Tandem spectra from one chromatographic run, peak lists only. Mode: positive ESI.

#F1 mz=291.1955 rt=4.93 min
High (above 25% of base peak) | 71.0861 / 99.0807 / 151.1118 / 193.1223
Mid (5-25%) | 95.0497 / 95.0858 / 175.1116 / 177.0911 / 245.1903 / 291.1938

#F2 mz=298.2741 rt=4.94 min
High (above 25% of base peak) | 67.0548 / 69.0704 / 79.0546 / 81.0703 / 83.0860 / 93.0702 / 95.0858 / 109.1014 / 250.2529 / 280.2633

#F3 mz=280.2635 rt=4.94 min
High (above 25% of base peak) | 67.0548 / 69.0704 / 79.0547 / 81.0703 / 83.0860 / 93.0703 / 95.0859 / 109.1014 / 250.2529 / 280.2632

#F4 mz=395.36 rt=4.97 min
High (above 25% of base peak) | 98.0967 / 197.2011 / 311.1170 / 377.3530
Mid (5-25%) | 180.1745 / 182.1537 / 198.2047 / 312.1207 / 378.3556 / 395.3625

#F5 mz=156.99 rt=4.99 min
High (above 25% of base peak) | 74.9380 / 106.9921 / 115.9642 / 125.0025
Mid (5-25%) | 92.9484 / 97.0079 / 133.9745
Low (below 5%) | 72.9376 / 78.9975 / 110.0715

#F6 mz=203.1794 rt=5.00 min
High (above 25% of base peak) | 81.0703 / 95.0858 / 105.0700 / 109.1013 / 119.0855 / 133.1010 / 147.1167 / 161.1324 / 203.1792
Mid (5-25%) | 107.0856

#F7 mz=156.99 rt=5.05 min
High (above 25% of base peak) | 74.9380 / 106.9922 / 115.9642 / 125.0026
Mid (5-25%) | 78.9975 / 92.9484 / 97.0079 / 133.9746
Low (below 5%) | 72.9377 / 110.0715

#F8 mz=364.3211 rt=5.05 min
High (above 25% of base peak) | 91.0546 / 256.2632 / 272.2581 / 364.3208
Mid (5-25%) | 88.0760 / 118.0864 / 242.2473 / 257.2664
Low (below 5%) | 92.0579 / 102.0916

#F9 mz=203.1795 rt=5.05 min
High (above 25% of base peak) | 81.0703 / 95.0858 / 105.0701 / 107.0857 / 109.1013 / 119.0856 / 133.1011 / 147.1167 / 161.1324 / 203.1793

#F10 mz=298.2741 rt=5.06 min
High (above 25% of base peak) | 55.0550 / 67.0549 / 69.0704 / 81.0704 / 83.0859 / 93.0702 / 95.0859 / 109.1016 / 250.2531 / 280.2632

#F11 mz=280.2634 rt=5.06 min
High (above 25% of base peak) | 67.0548 / 69.0704 / 81.0703 / 83.0859 / 93.0702 / 95.0859 / 280.2632
Mid (5-25%) | 79.0547 / 109.1013 / 250.2526

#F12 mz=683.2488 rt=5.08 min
High (above 25% of base peak) | 145.0283 / 177.0544
Mid (5-25%) | 63.9809 / 147.0440 / 178.0577
Low (below 5%) | 63.9774 / 281.0799

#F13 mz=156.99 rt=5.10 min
High (above 25% of base peak) | 74.9380 / 106.9922 / 115.9642 / 125.0026
Mid (5-25%) | 92.9484 / 97.0079 / 133.9746
Low (below 5%) | 78.9975 / 110.0713

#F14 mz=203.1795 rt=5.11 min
High (above 25% of base peak) | 95.0859 / 105.0701 / 109.1013 / 119.0856 / 133.1011 / 147.1167 / 203.1793
Mid (5-25%) | 81.0704 / 107.0858 / 161.1324

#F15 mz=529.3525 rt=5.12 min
High (above 25% of base peak) | 95.0859 / 121.1014 / 135.1169 / 145.1009 / 173.1320 / 191.1431 / 191.1790 / 193.1223 / 219.1378 / 529.3491

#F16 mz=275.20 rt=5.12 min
High (above 25% of base peak) | 81.0703 / 91.0545 / 93.0702 / 105.0701 / 107.0858 / 119.0855 / 133.1011 / 145.1008 / 147.1169 / 275.2003

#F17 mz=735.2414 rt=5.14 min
High (above 25% of base peak) | 137.0596 / 145.0282 / 177.0545 / 184.0493 / 735.2424
Mid (5-25%) | 131.0493 / 510.1620 / 541.1807
Low (below 5%) | 165.1669

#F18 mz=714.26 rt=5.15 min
High (above 25% of base peak) | 145.0283 / 177.0545
Mid (5-25%) | 151.0389 / 178.0578 / 311.0917
Low (below 5%) | 117.0335 / 146.0317 / 161.0592 / 283.0964 / 297.1119

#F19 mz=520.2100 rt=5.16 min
High (above 25% of base peak) | 145.0283 / 177.0545
Mid (5-25%) | 137.0596 / 146.0316 / 178.0579 / 184.0732 / 295.0957 / 297.1116 / 309.1114 / 337.1066

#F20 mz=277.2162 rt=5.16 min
High (above 25% of base peak) | 67.0548 / 79.0547 / 81.0703 / 93.0702 / 95.0859 / 107.0858 / 121.1013 / 135.1167 / 149.1324
Mid (5-25%) | 133.1011

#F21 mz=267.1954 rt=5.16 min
High (above 25% of base peak) | 71.0861 / 99.0807
Mid (5-25%) | 63.9783 / 81.0703 / 83.0861 / 107.0493 / 133.1013 / 135.0802 / 149.0960 / 151.1115

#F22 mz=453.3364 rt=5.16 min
High (above 25% of base peak) | 95.0859 / 107.0857 / 109.1015 / 119.0856 / 121.1013 / 123.1169 / 135.1168 / 175.1479 / 201.1634 / 203.1793

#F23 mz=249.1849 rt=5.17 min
High (above 25% of base peak) | 71.0861 / 99.0807 / 151.1116
Mid (5-25%) | 81.0704 / 91.0545 / 93.0701 / 133.1011 / 149.0959 / 167.1066 / 249.1839

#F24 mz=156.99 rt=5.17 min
High (above 25% of base peak) | 74.9380 / 115.9642 / 125.0025
Mid (5-25%) | 92.9484 / 97.0079 / 106.9921 / 133.9745
Low (below 5%) | 78.9974

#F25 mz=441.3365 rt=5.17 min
High (above 25% of base peak) | 81.0704 / 95.0858 / 109.1014 / 123.1169 / 137.1323
Mid (5-25%) | 69.0704 / 107.0858 / 121.1010 / 135.1163 / 215.1429

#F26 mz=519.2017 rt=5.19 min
High (above 25% of base peak) | 145.0283 / 177.0544 / 184.0732
Mid (5-25%) | 86.0967 / 137.0595 / 178.0577 / 295.0956 / 297.1115 / 309.1102 / 337.1074

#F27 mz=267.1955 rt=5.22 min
High (above 25% of base peak) | 71.0861 / 91.0577 / 99.0808
Mid (5-25%) | 69.0705 / 73.0474 / 81.0703 / 83.0862 / 95.0858 / 151.1119 / 208.0915

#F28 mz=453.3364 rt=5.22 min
High (above 25% of base peak) | 83.0496 / 95.0858 / 107.0857 / 109.1014 / 119.0856 / 121.1014 / 161.1322 / 173.1321 / 189.1637 / 201.1640

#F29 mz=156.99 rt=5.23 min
High (above 25% of base peak) | 74.9380 / 115.9642 / 125.0025
Mid (5-25%) | 92.9484 / 97.0079 / 106.9922 / 133.9745
Low (below 5%) | 78.9975

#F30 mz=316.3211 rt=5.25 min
High (above 25% of base peak) | 88.0761 / 106.0864 / 316.3208
Mid (5-25%) | 57.0705 / 60.0451 / 70.0656 / 71.0861 / 85.1015
Low (below 5%) | 107.0900 / 298.3106

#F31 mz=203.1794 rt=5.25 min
High (above 25% of base peak) | 81.0703 / 95.0858 / 105.0702 / 107.0857 / 109.1014 / 119.0856 / 133.1012 / 147.1166 / 203.1792
Mid (5-25%) | 84.9601

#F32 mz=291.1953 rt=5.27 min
High (above 25% of base peak) | 57.0341 / 67.0548 / 85.0650 / 91.0546 / 93.0702 / 95.0858 / 109.0652 / 117.0700 / 131.0852 / 145.1009

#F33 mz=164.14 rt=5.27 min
High (above 25% of base peak) | 113.9638 / 164.1431
Mid (5-25%) | 72.9376 / 90.9481 / 131.9742
Low (below 5%) | 81.0701 / 100.0243 / 107.0854 / 121.1011 / 147.0439

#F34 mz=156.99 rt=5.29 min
High (above 25% of base peak) | 74.9380 / 115.9642 / 125.0025 / 133.9745
Mid (5-25%) | 92.9484 / 97.0079 / 106.9922
Low (below 5%) | 63.9436 / 78.9975

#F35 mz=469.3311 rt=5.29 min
High (above 25% of base peak) | 95.0858 / 107.0859 / 109.1013 / 121.1011 / 161.1327 / 187.1481 / 189.1634 / 203.1425 / 233.1533 / 469.3333

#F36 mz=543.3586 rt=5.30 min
High (above 25% of base peak) | 247.1227 / 543.3586
Mid (5-25%) | 57.0705 / 248.1260
Low (below 5%) | 109.1015 / 127.1118

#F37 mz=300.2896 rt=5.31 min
High (above 25% of base peak) | 58.0658 / 104.0708 / 300.2894
Mid (5-25%) | 57.0705 / 71.0861 / 85.1017 / 282.2792
Low (below 5%) | 56.0501 / 252.2683 / 264.2680

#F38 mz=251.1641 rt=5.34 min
High (above 25% of base peak) | 81.0703 / 95.0858 / 191.1062 / 209.1169
Mid (5-25%) | 97.1012 / 107.0856 / 109.1013 / 121.1013 / 145.1012 / 147.1166

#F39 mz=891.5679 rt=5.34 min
High (above 25% of base peak) | 891.5665
Mid (5-25%) | 750.4839 / 863.5710 / 864.5797
Low (below 5%) | 461.3840 / 637.4048 / 734.4941 / 751.4865 / 760.4713 / 873.5391

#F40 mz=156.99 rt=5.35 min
High (above 25% of base peak) | 74.9380 / 115.9642 / 125.0026
Mid (5-25%) | 92.9484 / 97.0079 / 106.9922 / 133.9746
Low (below 5%) | 78.9974

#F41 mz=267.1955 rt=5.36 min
High (above 25% of base peak) | 69.0704 / 81.0703 / 91.0540 / 93.0703 / 119.0856 / 133.1011 / 147.1167 / 203.1791
Mid (5-25%) | 79.0547 / 95.0858

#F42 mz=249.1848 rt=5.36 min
High (above 25% of base peak) | 91.0546 / 119.0856 / 133.1011 / 147.1166 / 165.0909 / 203.1792
Mid (5-25%) | 81.0703 / 105.0701 / 121.1013 / 137.0959

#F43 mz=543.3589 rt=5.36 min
High (above 25% of base peak) | 247.1228 / 543.3583
Mid (5-25%) | 97.1016 / 248.1260
Low (below 5%) | 125.0961

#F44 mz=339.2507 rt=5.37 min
High (above 25% of base peak) | 339.2515
Mid (5-25%) | 67.0549 / 69.0703 / 71.0497 / 81.0703 / 83.0859 / 90.9183 / 95.0860 / 119.0853

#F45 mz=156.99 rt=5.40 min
High (above 25% of base peak) | 74.9380 / 115.9642 / 125.0025
Mid (5-25%) | 92.9484 / 97.0079 / 106.9922 / 133.9746
Low (below 5%) | 78.9975

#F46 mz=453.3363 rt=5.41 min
High (above 25% of base peak) | 95.0858 / 107.0859 / 109.1013 / 119.0857 / 121.1010 / 133.1009 / 159.1169 / 187.1483 / 189.1638 / 201.1635

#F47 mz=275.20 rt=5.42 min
High (above 25% of base peak) | 81.0703 / 91.0546 / 93.0701 / 105.0701 / 119.0856 / 131.0856 / 133.1011 / 145.1012 / 147.1168 / 275.2003

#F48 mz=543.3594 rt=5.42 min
High (above 25% of base peak) | 247.1227 / 543.3578
Mid (5-25%) | 248.1260
Low (below 5%) | 57.0706 / 71.0861 / 81.0704

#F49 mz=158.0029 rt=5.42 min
High (above 25% of base peak) | 55.9351 / 74.9380 / 97.0079 / 106.9922 / 115.9642 / 117.9596 / 125.0025 / 128.9507
Mid (5-25%) | 76.9335 / 133.9745

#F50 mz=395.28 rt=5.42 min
High (above 25% of base peak) | 98.0967 / 311.1170
Mid (5-25%) | 182.1539 / 312.1186
Low (below 5%) | 57.0705 / 85.0652 / 99.0999 / 294.0883 / 395.2771

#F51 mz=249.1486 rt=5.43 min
High (above 25% of base peak) | 137.0597
Mid (5-25%) | 79.0547 / 81.0704 / 107.0858 / 109.0650 / 111.0443 / 138.0631
Low (below 5%) | 119.0856 / 135.0805 / 185.1324

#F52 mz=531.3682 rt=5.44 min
High (above 25% of base peak) | 95.0858 / 107.0857 / 135.1168 / 149.1323 / 175.1479 / 189.1636 / 199.1481 / 203.1429 / 217.1584 / 263.1636

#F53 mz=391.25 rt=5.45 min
High (above 25% of base peak) | 149.0233 / 289.1408 / 391.2453
Mid (5-25%) | 57.0706 / 71.0862 / 137.0598 / 251.1252 / 290.1445 / 307.1516
Low (below 5%) | 249.1484

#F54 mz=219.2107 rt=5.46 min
High (above 25% of base peak) | 67.0548 / 79.0547 / 81.0704 / 93.0702 / 95.0859 / 107.0858 / 121.1013 / 135.1168 / 149.1324 / 219.2095

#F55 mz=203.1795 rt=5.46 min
High (above 25% of base peak) | 95.0861 / 107.0860 / 109.1016 / 133.1014 / 147.1171 / 203.1798
Mid (5-25%) | 81.0706 / 105.0704 / 119.0860 / 121.1015

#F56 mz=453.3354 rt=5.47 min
High (above 25% of base peak) | 95.0859 / 109.1014 / 119.0857 / 133.1010 / 159.1166 / 161.1324 / 187.1479 / 189.1637 / 199.1479 / 201.1637

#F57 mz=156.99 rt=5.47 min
High (above 25% of base peak) | 74.9380 / 115.9642 / 125.0025
Mid (5-25%) | 92.9484 / 97.0079 / 106.9921 / 133.9746
Low (below 5%) | 78.9975 / 110.0715

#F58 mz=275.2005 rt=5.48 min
High (above 25% of base peak) | 81.0703 / 91.0546 / 93.0702 / 95.0859 / 105.0702 / 119.0856 / 133.1012 / 147.1167 / 219.1741 / 275.2002

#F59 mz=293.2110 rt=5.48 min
High (above 25% of base peak) | 57.0341 / 67.0549 / 81.0704 / 91.0547 / 93.0702 / 95.0860 / 105.0702 / 107.0858 / 119.0857 / 219.1742

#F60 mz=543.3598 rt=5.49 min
High (above 25% of base peak) | 247.1228 / 543.3582
Mid (5-25%) | 83.0860 / 248.1262
Low (below 5%) | 55.0547 / 111.0802 / 459.1076 / 487.1015

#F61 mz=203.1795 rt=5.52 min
High (above 25% of base peak) | 81.0703 / 95.0858 / 105.0701 / 107.0857 / 109.1013 / 119.0856 / 133.1011 / 147.1167 / 161.1323 / 203.1792

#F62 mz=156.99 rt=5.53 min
High (above 25% of base peak) | 74.9380 / 115.9641
Mid (5-25%) | 92.9484 / 97.0079 / 106.9921 / 125.0025 / 133.9745
Low (below 5%) | 78.9974

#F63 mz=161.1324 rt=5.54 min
High (above 25% of base peak) | 119.0856
Mid (5-25%) | 105.0701 / 119.9571 / 120.0889 / 161.1323
Low (below 5%) | 78.9309 / 81.0703 / 91.0544 / 133.1011

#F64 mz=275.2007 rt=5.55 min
High (above 25% of base peak) | 67.0548 / 79.0548 / 93.0703 / 105.0702 / 107.0858 / 119.0857 / 133.1012 / 147.1168 / 149.0961 / 275.2002

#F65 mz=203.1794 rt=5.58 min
High (above 25% of base peak) | 81.0703 / 95.0858 / 107.0857 / 109.1013 / 147.1166 / 203.1792
Mid (5-25%) | 119.0856 / 121.1012 / 133.1011 / 161.1323

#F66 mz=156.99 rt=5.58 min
High (above 25% of base peak) | 74.9380 / 115.9641
Mid (5-25%) | 92.9484 / 97.0079 / 106.9921 / 125.0025 / 133.9745
Low (below 5%) | 78.9975

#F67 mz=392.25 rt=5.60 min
High (above 25% of base peak) | 149.0236 / 392.2498
Mid (5-25%) | 57.0707 / 71.0861 / 150.0271
Low (below 5%) | 95.0860 / 109.1016 / 145.1007 / 167.0342

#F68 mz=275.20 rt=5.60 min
High (above 25% of base peak) | 79.0549 / 81.0704 / 91.0548 / 93.0705 / 105.0704 / 107.0859 / 119.0859 / 133.1014 / 147.1171 / 275.2009

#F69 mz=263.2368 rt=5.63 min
High (above 25% of base peak) | 67.0548 / 81.0703 / 83.0859 / 95.0858 / 109.1013 / 123.1169
Mid (5-25%) | 69.0704 / 93.0702 / 121.1012 / 263.2368

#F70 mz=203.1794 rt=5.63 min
High (above 25% of base peak) | 95.0858 / 105.0700 / 107.0857 / 109.1013 / 119.0855 / 133.1011 / 147.1166 / 161.1323 / 203.1792
Mid (5-25%) | 81.0703

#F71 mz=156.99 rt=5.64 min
High (above 25% of base peak) | 74.9380 / 115.9642 / 133.9745
Mid (5-25%) | 92.9484 / 97.0079 / 106.9921 / 125.0025
Low (below 5%) | 78.9975

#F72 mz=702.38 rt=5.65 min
High (above 25% of base peak) | 539.3184 / 540.3221 / 702.3750
Mid (5-25%) | 347.0951 / 541.3227

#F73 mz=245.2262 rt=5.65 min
High (above 25% of base peak) | 81.0703 / 93.0701 / 95.0858 / 107.0857 / 121.1013 / 133.1010 / 147.1165 / 161.1324 / 175.1478 / 245.2261

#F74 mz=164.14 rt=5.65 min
High (above 25% of base peak) | 113.9638 / 164.1432
Mid (5-25%) | 72.9376 / 90.9480 / 131.9741
Low (below 5%) | 81.0703 / 95.0860 / 100.0246 / 107.0856 / 119.0853

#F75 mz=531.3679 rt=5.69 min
High (above 25% of base peak) | 95.0858 / 107.0856 / 135.1166 / 149.1322 / 175.1481 / 189.1635 / 199.1477 / 203.1427 / 217.1585 / 467.3511

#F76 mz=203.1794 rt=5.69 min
High (above 25% of base peak) | 81.0703 / 95.0858 / 105.0701 / 107.0858 / 109.1013 / 119.0856 / 133.1011 / 147.1167 / 161.1323 / 203.1793

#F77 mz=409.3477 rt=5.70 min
High (above 25% of base peak) | 95.0861 / 107.0860 / 109.1016 / 121.1016 / 149.1327 / 163.1484 / 175.1484 / 177.1641 / 203.1798 / 205.1591

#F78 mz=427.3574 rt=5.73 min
High (above 25% of base peak) | 95.0859 / 107.0858 / 109.1014 / 121.1013 / 135.1168 / 149.1322 / 175.1480 / 177.1635 / 189.1637 / 203.1796

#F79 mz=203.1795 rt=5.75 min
High (above 25% of base peak) | 95.0860 / 105.0702 / 107.0859 / 109.1015 / 119.0857 / 133.1013 / 147.1169 / 203.1795
Mid (5-25%) | 81.0704 / 161.1325

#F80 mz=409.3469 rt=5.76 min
High (above 25% of base peak) | 95.0859 / 107.0858 / 109.1014 / 121.1013 / 149.1324 / 163.1480 / 175.1481 / 177.1637 / 203.1794 / 205.1588

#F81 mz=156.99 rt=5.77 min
High (above 25% of base peak) | 74.9381 / 115.9643
Mid (5-25%) | 92.9485 / 106.9922 / 125.0026 / 133.9746
Low (below 5%) | 97.0079

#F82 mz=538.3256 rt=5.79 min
High (above 25% of base peak) | 188.0681 / 425.2409 / 538.3250
Mid (5-25%) | 278.1724 / 379.2361 / 426.2442
Low (below 5%) | 189.0704 / 260.1610 / 279.1771 / 424.2585

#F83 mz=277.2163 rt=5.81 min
High (above 25% of base peak) | 67.0548 / 79.0547 / 81.0704 / 93.0703 / 95.0859 / 107.0858 / 111.0807 / 121.1013 / 135.1168 / 277.2161

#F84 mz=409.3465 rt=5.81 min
High (above 25% of base peak) | 95.0859 / 107.0858 / 109.1014 / 121.1013 / 149.1325 / 163.1481 / 175.1481 / 177.1637 / 203.1794 / 205.1587

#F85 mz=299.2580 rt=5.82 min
High (above 25% of base peak) | 55.0549 / 67.0548 / 69.0704 / 81.0704 / 83.0860 / 95.0859 / 97.1015 / 107.0858 / 109.1013 / 121.1012

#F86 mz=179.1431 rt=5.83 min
High (above 25% of base peak) | 67.0549 / 79.0548 / 81.0704 / 83.0497 / 91.0546 / 93.0703 / 95.0859 / 97.0652 / 119.0857 / 179.1430

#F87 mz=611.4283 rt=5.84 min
High (above 25% of base peak) | 317.2089 / 335.2068
Mid (5-25%) | 318.2129 / 336.2088 / 353.2158

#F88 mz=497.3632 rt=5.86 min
High (above 25% of base peak) | 95.0859 / 109.1013 / 184.0733 / 191.1793 / 201.1636
Mid (5-25%) | 81.0704 / 107.0858 / 119.0857 / 135.1169 / 159.1165

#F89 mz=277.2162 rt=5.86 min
High (above 25% of base peak) | 67.0548 / 71.0861 / 79.0547 / 81.0703 / 93.0702 / 95.0858 / 107.0858 / 121.1012 / 135.1167
Mid (5-25%) | 149.1324

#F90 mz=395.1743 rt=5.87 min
High (above 25% of base peak) | 98.0968 / 311.1172
Mid (5-25%) | 182.1541 / 312.1197
Low (below 5%) | 99.1001 / 159.0110 / 187.0060 / 191.0004 / 239.0735 / 335.2060

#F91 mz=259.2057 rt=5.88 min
High (above 25% of base peak) | 105.0702 / 131.0855 / 143.0855 / 147.1168 / 161.1325 / 173.1325 / 185.1324 / 189.1275 / 199.1481 / 259.2057

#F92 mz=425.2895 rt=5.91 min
High (above 25% of base peak) | 67.0548 / 69.0704 / 81.0704 / 93.0702 / 95.0859 / 97.0287 / 107.0858 / 109.1014 / 121.1013 / 123.1169

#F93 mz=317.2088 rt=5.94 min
High (above 25% of base peak) | 317.2089
Mid (5-25%) | 106.0867
Low (below 5%) | 60.0448 / 140.1317

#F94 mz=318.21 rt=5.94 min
High (above 25% of base peak) | 318.2113
Mid (5-25%) | 109.1012 / 110.9933 / 180.9967
Low (below 5%) | 88.0762

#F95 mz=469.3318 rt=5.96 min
High (above 25% of base peak) | 81.0704 / 95.0859 / 109.1014 / 121.1013 / 135.1170 / 173.1325 / 187.1481 / 189.1638 / 191.1793 / 233.1535

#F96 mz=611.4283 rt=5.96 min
High (above 25% of base peak) | 317.2090 / 335.2062 / 353.2162
Mid (5-25%) | 318.2121 / 336.2089
Low (below 5%) | 64.0451 / 164.1512 / 350.3314 / 438.2523 / 460.6804

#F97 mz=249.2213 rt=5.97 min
High (above 25% of base peak) | 55.0550 / 67.0549 / 69.0705 / 81.0340 / 81.0704 / 95.0496 / 95.0859 / 109.1015 / 151.1117 / 249.2212

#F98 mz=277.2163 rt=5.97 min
High (above 25% of base peak) | 67.0548 / 69.0704 / 79.0546 / 81.0340 / 81.0703 / 93.0702 / 95.0495 / 107.0857 / 151.1116 / 277.2162

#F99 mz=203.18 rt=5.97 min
High (above 25% of base peak) | 95.0859 / 105.0701 / 109.1013 / 119.0856 / 133.1011 / 147.1167 / 203.1793
Mid (5-25%) | 81.0703 / 107.0857 / 161.1323

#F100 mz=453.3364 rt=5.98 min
High (above 25% of base peak) | 95.0858 / 107.0857 / 109.1014 / 119.0855 / 121.1012 / 133.1013 / 135.1167 / 187.1480 / 189.1635 / 201.1635

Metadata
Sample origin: Euphorbiaceae
Acquired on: Q-Exactive Plus
Study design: A collection of crude ethyl acetate extracts from New Caledonian Euphorbiaceae plant species, profiled by untargeted LC-MS/MS for natural product discovery and molecular networking. Each run is a different plant sample, so there is no designed comparison between conditions.
Preparation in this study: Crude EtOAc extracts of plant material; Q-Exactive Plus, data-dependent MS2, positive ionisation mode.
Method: Q-Exactive Plus, ddMS2, positive mode
Material: plant crude extract
Setting: New Caledonia
Extract: ethyl acetate
Title: New Caledonian Euphorbiaceae part1
Keywords: euphorbiaceae, new-caledonia
